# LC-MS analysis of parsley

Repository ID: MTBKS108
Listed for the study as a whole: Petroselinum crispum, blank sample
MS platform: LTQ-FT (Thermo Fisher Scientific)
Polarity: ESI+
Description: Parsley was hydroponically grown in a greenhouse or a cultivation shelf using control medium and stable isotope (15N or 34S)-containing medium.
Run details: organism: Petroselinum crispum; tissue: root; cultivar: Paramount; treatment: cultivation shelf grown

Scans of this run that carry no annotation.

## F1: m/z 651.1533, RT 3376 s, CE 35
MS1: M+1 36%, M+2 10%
strong (>30%): 271.1014 519.2303
medium (5-30%): 433.1696 565.3068
weak (<5%): 403.2188 475.2639 521.2768 632.4231 633.3840

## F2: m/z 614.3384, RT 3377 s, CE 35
strong (>30%): 467.4152 564.4512 595.5521 596.4184
medium (5-30%): 283.1306 381.3298 435.3263 453.2099 459.1011 468.5345 505.3589 541.0701 563.4435 568.1023 570.6140 577.9689 582.3127 594.7858

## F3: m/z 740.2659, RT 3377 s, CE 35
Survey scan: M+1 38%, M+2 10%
strong (>30%): 593.2632 611.3159 722.3210 723.3557
medium (5-30%): 341.2098 433.3274 575.2894 576.3547 594.4567 612.4482 665.3295 666.2770 704.5197 705.5547
weak (<5%): 308.1921 434.2477 508.1685 557.2336

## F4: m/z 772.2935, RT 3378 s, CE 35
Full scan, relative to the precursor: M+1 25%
strong (>30%): 736.2902 740.3526 754.3777
medium (5-30%): 465.2950 525.4268 593.4120 607.4196 611.3381 625.3055 643.3071 697.4163 718.3154 722.4136
weak (<5%): 447.3703 482.2692 575.3761 584.0440 589.4760

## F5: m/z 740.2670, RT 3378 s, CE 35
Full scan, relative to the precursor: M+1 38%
strong (>30%): 593.3387 722.3460
medium (5-30%): 308.2603 433.3172 557.4626 575.3475 611.4755 647.3791 665.4427 704.3244
weak (<5%): 341.2925 418.3452 432.4320 441.3066 490.4720 497.1467 610.8289

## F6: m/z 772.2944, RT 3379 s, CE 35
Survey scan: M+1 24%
strong (>30%): 736.2156 740.4052 754.3522
medium (5-30%): 525.2776 593.5040 607.1785 625.3682 643.3284 718.3338 722.3303 753.7315
weak (<5%): 271.2581 447.2296 465.1715 611.2793 697.2700 704.5349 739.7097

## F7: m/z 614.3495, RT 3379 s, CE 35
strong (>30%): 449.4207 467.3532 539.0257 564.4902 595.3140 596.3694
medium (5-30%): 435.3037 484.1100 485.3062 508.4458 549.9814 563.4883 566.9780 576.1875 581.4359 583.6639 593.6937 597.4155

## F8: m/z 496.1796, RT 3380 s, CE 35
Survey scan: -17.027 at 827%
strong (>30%): 431.3482 477.5460 478.3536
medium (5-30%): 248.3089 279.2820 308.0233 323.3639 341.3511 374.2670 409.0577 419.3816 434.2207 450.2024 451.4856 460.3376 479.2710 481.4048 485.4967

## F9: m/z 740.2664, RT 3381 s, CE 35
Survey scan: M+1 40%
strong (>30%): 593.3998 722.3188
medium (5-30%): 308.0880 341.3206 433.4095 557.4274 575.3465 611.4766 647.4110 665.5333 704.2719
weak (<5%): 454.3146 472.2464 490.4080 497.3383 508.1465 610.7100 629.1811

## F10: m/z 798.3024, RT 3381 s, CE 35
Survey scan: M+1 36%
strong (>30%): 651.3240 669.2622 780.3300
medium (5-30%): 259.2498 343.2492 489.3109 566.4686 576.2110 594.4581 634.5172 705.3797 723.2845 762.3525
weak (<5%): 377.2098 388.3320 491.2506 506.2147 548.3557

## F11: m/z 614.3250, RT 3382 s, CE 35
strong (>30%): 467.2745 564.4402 595.2773 596.3774
medium (5-30%): 434.6649 449.3741 453.3010 483.9117 485.2366 501.2562 539.3933 553.3248 571.9928 582.2747 597.4495 605.1160
weak (<5%): 435.3301 520.6548

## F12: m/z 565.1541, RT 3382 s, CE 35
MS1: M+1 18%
strong (>30%): 271.1460 433.1270
medium (5-30%): 334.2406 403.2476 435.2277 504.4081 546.3376 547.3776
weak (<5%): 177.0171 322.3776 417.2595 436.1801 489.2985 505.3756 529.3411

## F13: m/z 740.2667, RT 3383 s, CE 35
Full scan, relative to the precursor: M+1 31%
strong (>30%): 575.2289 593.2375 611.3234 722.3524
medium (5-30%): 308.1644 433.3116 490.2106 508.3170 557.3415 647.3907 665.4108 704.3743 721.6555
weak (<5%): 341.2568 418.2392 454.4335 473.3883 497.3724

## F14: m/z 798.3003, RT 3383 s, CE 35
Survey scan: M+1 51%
strong (>30%): 651.3746 669.4326 780.4021
medium (5-30%): 259.2580 343.1894 489.1036 507.3157 576.2997 594.3540 633.4853 634.4438 668.3840 705.3391 723.3537 762.3752 779.5991
weak (<5%): 491.4027 566.2323

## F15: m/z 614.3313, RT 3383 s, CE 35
strong (>30%): 564.3868 596.4700
medium (5-30%): 435.2688 467.2257 485.1947 525.3904 539.3575 549.5608 560.1255 563.5434 568.3004 569.2020 581.4739 582.4409 595.1917 595.8103 601.7017 604.8099

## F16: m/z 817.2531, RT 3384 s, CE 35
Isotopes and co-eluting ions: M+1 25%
strong (>30%): 798.4221 799.4138
medium (5-30%): 669.3707 670.4190 687.3232 688.4738 781.4010
weak (<5%): 519.2761 594.1663 612.4638 625.1705 651.4133 686.5227 723.1566 766.8461 780.4539

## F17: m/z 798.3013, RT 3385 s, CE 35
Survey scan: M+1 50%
strong (>30%): 651.3499 669.4729 780.4061
medium (5-30%): 343.2288 489.3636 507.3654 576.2745 594.3210 633.4241 634.4225 668.6674 705.5111 723.4443 762.3883 779.6708
weak (<5%): 275.1057 377.2434 506.2334

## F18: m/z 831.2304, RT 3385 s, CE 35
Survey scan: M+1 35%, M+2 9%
strong (>30%): 271.1526 519.2309
medium (5-30%): 313.1815 547.3517 565.2619 583.3743 669.2858 683.3631 701.4035 812.4194 813.2850
weak (<5%): 433.1230 501.2119 665.3314 702.2050 798.3335 799.5522 800.2642

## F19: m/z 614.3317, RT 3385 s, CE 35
strong (>30%): 467.4099 596.3571
medium (5-30%): 435.2656 449.2982 453.2325 485.1083 523.1431 539.3140 551.5540 563.3530 564.4382 572.6546 577.9562 582.4442 595.5785 597.3231 604.8616
weak (<5%): 579.4565

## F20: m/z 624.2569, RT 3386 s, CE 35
strong (>30%): 477.2683 606.4467
medium (5-30%): 274.1932 300.1325 314.3284 316.2807 399.3751 402.2164 417.3552 459.3339 471.5125 495.2242 531.4561 546.3801 549.3798 562.4626 578.6580 605.4425

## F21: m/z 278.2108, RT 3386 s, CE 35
strong (>30%): 237.0967 260.1359
medium (5-30%): 149.0844 166.1383 182.1339 195.1474 201.2090 232.1027 233.2082 250.2755 254.8247 261.2458
weak (<5%): 136.0206 152.0634 180.1647 204.1765 218.2101 219.1945

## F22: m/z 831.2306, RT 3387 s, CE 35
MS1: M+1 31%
strong (>30%): 271.1691 519.2572
medium (5-30%): 547.0587 565.3146 583.3079 669.4342 683.3690 701.3243 794.7536 812.3627 813.3528
weak (<5%): 367.0653 433.1340 543.3812 561.1816 608.2828 665.2101 684.2819

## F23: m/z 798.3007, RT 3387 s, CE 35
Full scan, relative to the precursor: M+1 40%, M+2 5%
strong (>30%): 651.4016 652.3832 669.3163 780.3564
medium (5-30%): 275.2225 343.1830 489.2866 507.3281 576.3015 594.3587 633.3803 634.4025 670.2934 762.4110 763.4428 781.4559
weak (<5%): 472.2604 723.2780

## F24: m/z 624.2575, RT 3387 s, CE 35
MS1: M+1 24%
strong (>30%): 477.3110 606.3079
medium (5-30%): 233.0376 274.1109 399.3801 402.2788 417.2213 459.3535 462.2644 471.2358 495.2510 531.3644 546.4445 549.3618
weak (<5%): 300.1623 316.3281 384.3665 578.3543

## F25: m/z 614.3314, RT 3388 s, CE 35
strong (>30%): 467.3824 539.3444 564.4041 595.5214 596.3644
medium (5-30%): 484.3604 485.3405 510.3021 533.4328 563.6883 567.0151 568.2452 569.1386 570.1693 578.2515 579.3745 582.5286 594.4922

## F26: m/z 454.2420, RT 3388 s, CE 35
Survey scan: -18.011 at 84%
strong (>30%): 435.2983 436.3105
medium (5-30%): 290.1155 318.2466 353.0447 418.3257 437.4206
weak (<5%): 217.1245 235.1458 257.1151 261.2273 262.1769 300.3123 307.2827 379.8327 388.7035 408.3115

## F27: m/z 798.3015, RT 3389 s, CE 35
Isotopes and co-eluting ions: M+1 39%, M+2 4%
strong (>30%): 651.4113 780.3831
medium (5-30%): 275.1884 343.2169 489.3138 507.2849 576.2888 633.4217 634.4135 652.4637 669.3320 670.3249 762.4167 763.4217 781.3841
weak (<5%): 274.1469 472.2333 723.3292

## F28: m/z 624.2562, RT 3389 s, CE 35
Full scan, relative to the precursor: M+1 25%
strong (>30%): 477.3752 605.8952 606.5201
medium (5-30%): 233.0636 274.1859 314.3389 399.2928 402.3400 417.2532 458.8234 459.4972 471.3661 495.4154 531.3793 546.2706 549.4633 562.3336 578.5015

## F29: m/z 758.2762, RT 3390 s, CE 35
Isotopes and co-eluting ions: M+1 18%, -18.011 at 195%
strong (>30%): 611.4250 739.7976 740.3998
medium (5-30%): 593.3273 610.5570 628.3432 629.2945 683.4332 722.3802
weak (<5%): 281.0681 433.2507 565.3885 665.4769

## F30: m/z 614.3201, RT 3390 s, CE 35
strong (>30%): 564.3979 595.5412 596.3715
medium (5-30%): 307.1647 365.8345 435.1824 464.7331 466.7922 467.5284 485.2499 489.4694 523.2973 539.4124 540.8785 553.5513 563.4271 582.4495 583.3696

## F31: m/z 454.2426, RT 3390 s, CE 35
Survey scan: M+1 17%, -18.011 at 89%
strong (>30%): 435.4964 436.3451
medium (5-30%): 235.2633 290.2408 318.3052 353.2158 418.3559
weak (<5%): 177.0598 189.1787 217.2277 257.1978 289.2651 300.3213 307.2232 324.8411 335.1711 388.9895

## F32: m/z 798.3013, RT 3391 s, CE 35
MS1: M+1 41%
strong (>30%): 651.4006 780.3669
medium (5-30%): 275.2093 343.2206 489.3135 507.3669 576.3578 633.4358 634.3795 652.3734 669.3011 762.4283 781.4695
weak (<5%): 274.1455 377.2073 472.3669 723.2825 763.4396

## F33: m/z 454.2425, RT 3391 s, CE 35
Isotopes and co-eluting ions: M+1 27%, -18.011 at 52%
strong (>30%): 435.3369 436.2941
medium (5-30%): 235.1858 290.3472 318.1358 353.2309 418.2323
weak (<5%): 217.2244 257.2228 262.1948 289.1695 300.2994 307.1889 335.2187 437.1471 437.8111

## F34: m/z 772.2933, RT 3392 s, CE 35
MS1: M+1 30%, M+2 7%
strong (>30%): 736.2771 737.3978 754.3271 755.3399
medium (5-30%): 465.1881 589.3875 607.2512 608.2834 625.2403 626.3930 643.3001 644.2864 680.3888 698.4251 718.3738 719.3550 722.4023 723.3871

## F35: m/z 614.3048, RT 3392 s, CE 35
strong (>30%): 596.3549
medium (5-30%): 448.4568 467.2980 485.3054 539.3367 564.4521 582.3129 595.3401 604.0320
weak (<5%): 221.1297 440.6663 462.4192 490.0018 514.9204 535.1564 571.8917 577.6389 597.3640

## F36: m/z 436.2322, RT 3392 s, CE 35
strong (>30%): 353.0532
medium (5-30%): 308.2409 335.1786 362.7397 363.4019 371.7643 398.8987 407.2245 417.3108 418.3443 427.4763
weak (<5%): 195.2267 231.1529 334.2277

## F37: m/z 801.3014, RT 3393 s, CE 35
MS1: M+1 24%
strong (>30%): 653.4109 782.4005
medium (5-30%): 343.1766 491.4410 509.3271 578.3735 634.6778 635.4080 636.4065 651.3973 652.5313 654.4763 670.7658 671.3946 764.3867 765.5305 783.3821
weak (<5%): 275.2414

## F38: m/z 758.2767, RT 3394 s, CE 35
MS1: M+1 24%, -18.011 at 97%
strong (>30%): 611.3318 722.3903 740.4957
medium (5-30%): 593.3350 628.3299 629.2886 683.4598 739.8401
weak (<5%): 281.1136 433.0778 526.1443 665.3835

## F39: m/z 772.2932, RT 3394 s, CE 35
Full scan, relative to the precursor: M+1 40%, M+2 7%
strong (>30%): 736.2944 737.2795 754.2486 755.3123
medium (5-30%): 447.2537 525.2258 589.2176 607.3045 625.3619 626.3120 643.2003 644.2758 697.3434 718.2938 719.3372 722.3260 723.3808 740.2645

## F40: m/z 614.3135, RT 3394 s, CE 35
strong (>30%): 467.3201 564.2596 595.4854 596.4036
medium (5-30%): 289.2218 339.3058 419.1602 451.4024 452.5479 470.0278 484.1072 485.3647 521.0216 539.2137 542.7443 579.7011 582.3387 597.4133

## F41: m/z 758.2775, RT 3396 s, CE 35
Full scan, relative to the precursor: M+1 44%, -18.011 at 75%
strong (>30%): 611.4363 722.3870 740.4210
medium (5-30%): 565.4370 593.3129 610.4990 628.4517 629.3931 683.3782 739.8093
weak (<5%): 280.9916 433.2385 508.3007 526.2758 665.3307

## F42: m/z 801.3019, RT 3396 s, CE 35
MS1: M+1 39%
strong (>30%): 653.3969 654.4579 782.3399
medium (5-30%): 343.2047 491.3642 508.3546 509.3494 578.2847 635.4077 636.3809 651.3161 652.5490 670.5325 671.3795 725.2301 764.3853 765.4792 783.4537

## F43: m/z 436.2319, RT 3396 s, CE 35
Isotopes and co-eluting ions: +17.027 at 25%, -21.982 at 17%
strong (>30%): 353.0241
medium (5-30%): 308.1487 335.1615 362.8116 371.7881 398.8666 407.1812 417.3557 418.2378
weak (<5%): 195.0467 231.2558 419.1795 427.3852

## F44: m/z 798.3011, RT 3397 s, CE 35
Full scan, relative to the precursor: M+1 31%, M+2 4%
strong (>30%): 652.4198 781.3320
medium (5-30%): 275.1659 343.2234 344.2945 490.2918 507.3443 508.3327 577.3953 634.5091 635.4261 651.5088 653.3497 670.3453 724.2271 763.4364 764.3770 782.3593

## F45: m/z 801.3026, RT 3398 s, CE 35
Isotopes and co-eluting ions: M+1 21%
strong (>30%): 653.4105 782.3407
medium (5-30%): 343.2424 491.3514 509.3930 578.4612 635.4102 636.4360 651.4020 652.5753 654.4223 670.7453 671.3898 764.4083 783.3110
weak (<5%): 275.1759 490.4869 725.3850

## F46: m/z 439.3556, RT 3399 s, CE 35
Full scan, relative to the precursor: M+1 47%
strong (>30%): 191.1317 203.2065
medium (5-30%): 201.2332 205.2283 217.2305 231.1753 245.2397 247.1264 249.1855 261.2771 393.4081 421.3466
weak (<5%): 135.0577 147.0328 189.0732 275.2538 315.3373 365.1490

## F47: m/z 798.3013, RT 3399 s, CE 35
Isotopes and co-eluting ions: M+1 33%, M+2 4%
strong (>30%): 652.4205 653.3990 781.3610
medium (5-30%): 343.2219 344.3347 490.3507 507.3155 508.3294 577.3426 634.4211 635.3859 651.5145 670.3560 671.4071 724.3289 763.4092 764.4544 782.4477

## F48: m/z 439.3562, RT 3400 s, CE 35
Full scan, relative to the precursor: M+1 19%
strong (>30%): 191.2191 203.2079
medium (5-30%): 201.1857 205.2462 217.2018 245.2668 247.1972 249.1722 393.3854 421.3646
weak (<5%): 135.0979 146.9849 189.1623 215.1993 231.2387 261.1508 287.2187 365.1358

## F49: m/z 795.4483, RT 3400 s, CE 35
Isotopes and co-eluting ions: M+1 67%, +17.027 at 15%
strong (>30%): 666.3690 720.4218
medium (5-30%): 502.1936 525.3987 581.0125 602.0931 617.1645 633.0709 640.3328 665.5965 670.6552 681.3398 692.1970 724.5806 753.0317 776.8516 777.5414 778.9612

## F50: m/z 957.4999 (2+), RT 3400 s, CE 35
strong (>30%): 862.2821 939.6731 1029.9087 1326.7959
medium (5-30%): 359.3351 393.1797 487.2342 577.5453 718.1413 761.3021 785.3442 787.3884 810.1249 817.6530 843.9169 877.4092 880.9910 1323.6505

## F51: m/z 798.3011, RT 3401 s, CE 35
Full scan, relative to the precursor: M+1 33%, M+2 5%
strong (>30%): 652.3982 781.3881
medium (5-30%): 275.1726 343.2269 344.2220 490.3395 507.3040 508.3231 577.3145 634.4161 635.3812 651.5283 653.4227 669.3248 670.3801 763.4472 764.4157 782.4459

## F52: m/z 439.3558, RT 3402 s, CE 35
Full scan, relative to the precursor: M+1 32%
strong (>30%): 191.1668
medium (5-30%): 201.1949 203.1915 205.1180 247.1811 249.1313 393.3958 421.1513
weak (<5%): 147.0822 161.0630 177.1671 189.1136 215.2208 231.2271 245.2938 261.2161 355.3321 429.7428

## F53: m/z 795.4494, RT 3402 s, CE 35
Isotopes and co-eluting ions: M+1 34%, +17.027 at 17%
strong (>30%): 525.3550 666.2603 720.3128 777.3740
medium (5-30%): 501.3820 506.4573 589.0290 647.8730 659.9866 675.3627 691.5892 692.2909 703.1154 705.4812 722.0784 735.4350 749.4677 780.3024

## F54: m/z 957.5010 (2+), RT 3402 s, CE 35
strong (>30%): 908.5724 925.6536 939.6102
medium (5-30%): 438.7621 516.2870 536.2587 621.6097 684.3799 687.7278 700.2499 714.1705 774.2654 827.8682 844.8439 856.8412 870.0013 933.5524 1041.3407

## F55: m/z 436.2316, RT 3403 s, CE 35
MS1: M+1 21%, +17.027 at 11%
strong (>30%): 353.0526
medium (5-30%): 335.1791 362.8564 371.6641 398.7293 407.2032 417.3032 418.2920
weak (<5%): 195.1742 231.2414 308.1089 372.3450 427.0678

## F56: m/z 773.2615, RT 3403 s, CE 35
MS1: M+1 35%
strong (>30%): 271.1129 433.1307 736.2874 740.3337 754.3188 755.4118
medium (5-30%): 607.2958 611.2364 625.3963 626.4160 643.2299 644.4916 697.3298 718.3478 719.2802 722.3275 737.4666 741.4105

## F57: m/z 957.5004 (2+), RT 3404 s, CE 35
strong (>30%): 498.4996 585.8231 629.4761 699.4714 727.4561 785.7449 795.3384 895.0564 933.1575 938.7516 939.6560 941.6155 1031.9514 1164.0936 1209.5364 1213.8159 1358.9940
medium (5-30%): 912.3933

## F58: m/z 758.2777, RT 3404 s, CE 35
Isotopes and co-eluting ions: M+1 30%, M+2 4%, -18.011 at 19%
strong (>30%): 611.3884 612.4022 722.3563 740.3741 741.3719
medium (5-30%): 526.2153 593.3150 594.3391 629.2822 630.2927 683.3396 723.3968
weak (<5%): 355.2995 433.4500 508.3071 565.3781 684.4396

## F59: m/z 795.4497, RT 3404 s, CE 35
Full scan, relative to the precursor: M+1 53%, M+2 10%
strong (>30%): 525.3568 666.3879 720.3763 777.3599
medium (5-30%): 291.3538 345.4053 406.3820 522.1962 538.0890 600.5549 622.4444 629.2894 648.4913 692.5501 699.0633 733.3824 751.5018 773.3561

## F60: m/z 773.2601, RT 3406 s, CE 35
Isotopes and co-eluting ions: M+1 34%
strong (>30%): 271.0557 433.1060 736.2612 740.2986 754.3099 755.2927
medium (5-30%): 589.2299 607.2425 611.2884 625.3046 643.2779 644.4012 697.4378 718.2912 719.2999 722.4073 737.3106 741.4084

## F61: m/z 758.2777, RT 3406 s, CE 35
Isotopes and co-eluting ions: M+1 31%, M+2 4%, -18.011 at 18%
strong (>30%): 611.3575 612.4373 722.3951 723.3748 740.3304 741.3881
medium (5-30%): 593.3671 594.4441 629.3105 630.3574 683.3189
weak (<5%): 526.2100 565.2880 566.4414 684.5165

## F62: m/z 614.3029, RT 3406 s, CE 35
strong (>30%): 596.3410
medium (5-30%): 313.3003 404.3699 436.0662 442.4348 467.3375 484.3901 485.4555 521.2448 539.3747 549.2893 564.4009 582.3736 595.6022
weak (<5%): 295.2093 577.6760 597.1571 604.9858

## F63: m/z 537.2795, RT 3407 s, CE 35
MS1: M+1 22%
strong (>30%): 519.3984
medium (5-30%): 347.3156 391.3461 436.3117 520.3825
weak (<5%): 383.2748 418.3759 501.4213

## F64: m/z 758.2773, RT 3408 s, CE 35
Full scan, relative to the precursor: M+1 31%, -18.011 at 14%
strong (>30%): 611.3668 612.4352 722.3996 723.3807 740.3727 741.3745
medium (5-30%): 593.3853 594.4927 629.3026 630.3608
weak (<5%): 508.2639 526.2311 527.2348 565.3348 566.5037 683.4238 684.5109

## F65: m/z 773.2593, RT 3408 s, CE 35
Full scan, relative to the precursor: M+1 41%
strong (>30%): 271.0725 433.1846 736.2997 740.3078 754.2521 755.3080
medium (5-30%): 589.2836 593.3663 607.3455 611.2856 625.3118 636.2939 643.2988 644.3490 718.3618 722.3544 737.3856 741.2907

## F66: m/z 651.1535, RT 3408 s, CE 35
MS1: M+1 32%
strong (>30%): 271.0973 519.2564
medium (5-30%): 433.1841 565.2553
weak (<5%): 403.2300 475.1599 632.5170 633.4115

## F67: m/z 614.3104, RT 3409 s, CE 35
strong (>30%): 404.2804 564.3860 596.2864
medium (5-30%): 275.2172 313.3023 435.3096 436.3118 467.4114 539.2723 549.3381 553.3865 565.3446 568.1854 582.3787 595.5352 605.1871
weak (<5%): 449.4333 485.2559

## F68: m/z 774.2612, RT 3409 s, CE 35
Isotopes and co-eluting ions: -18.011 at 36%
strong (>30%): 271.1058 271.9827 433.1537 755.3391 756.3090
medium (5-30%): 434.2279 611.2619 612.3050 626.3480 627.4029 644.3348 645.1741 719.3284 720.2578 723.2762 737.2935 738.3796 741.1951

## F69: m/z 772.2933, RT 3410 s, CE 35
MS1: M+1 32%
strong (>30%): 625.3519 736.1813 740.3053 754.2643
medium (5-30%): 575.2338 589.3115 593.4023 607.2927 636.3405 643.3431 697.2761 718.3525 722.4033
weak (<5%): 271.0374 433.2292 447.4214 611.3407 679.3687

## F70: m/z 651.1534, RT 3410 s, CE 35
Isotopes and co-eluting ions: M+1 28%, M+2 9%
strong (>30%): 271.0988 519.1798
medium (5-30%): 433.1641
weak (<5%): 403.2242 475.1702 565.0760 633.4857

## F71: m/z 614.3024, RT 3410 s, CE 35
strong (>30%): 564.3208 595.7143 596.4708
medium (5-30%): 313.2377 404.2916 435.3015 436.2045 467.3934 476.6631 484.4813 485.4310 521.2777 539.2620 567.5467 570.5695 581.8127 582.5074 583.4588

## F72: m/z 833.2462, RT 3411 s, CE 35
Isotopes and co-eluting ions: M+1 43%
strong (>30%): 271.0678 519.1718
medium (5-30%): 433.0672
weak (<5%): 355.1555 519.9183 567.2938 585.4091 814.2215 815.4026

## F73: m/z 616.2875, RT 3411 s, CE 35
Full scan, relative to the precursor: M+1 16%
strong (>30%): 437.2412 455.1779 598.3627
medium (5-30%): 214.9367 231.0813 257.0941 277.2505 438.2514 473.1915 523.0818 541.4310 565.6329 566.3817 597.4667
weak (<5%): 404.9709 405.9573 487.2699 584.2991

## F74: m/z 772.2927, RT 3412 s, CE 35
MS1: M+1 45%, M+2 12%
strong (>30%): 625.3465 736.3394 740.3247 754.3585
medium (5-30%): 589.3626 593.3487 607.3000 611.3282 636.3936 643.2999 697.2770 718.2325 722.3826
weak (<5%): 447.2595 540.2684 575.5051 647.3985 679.4534
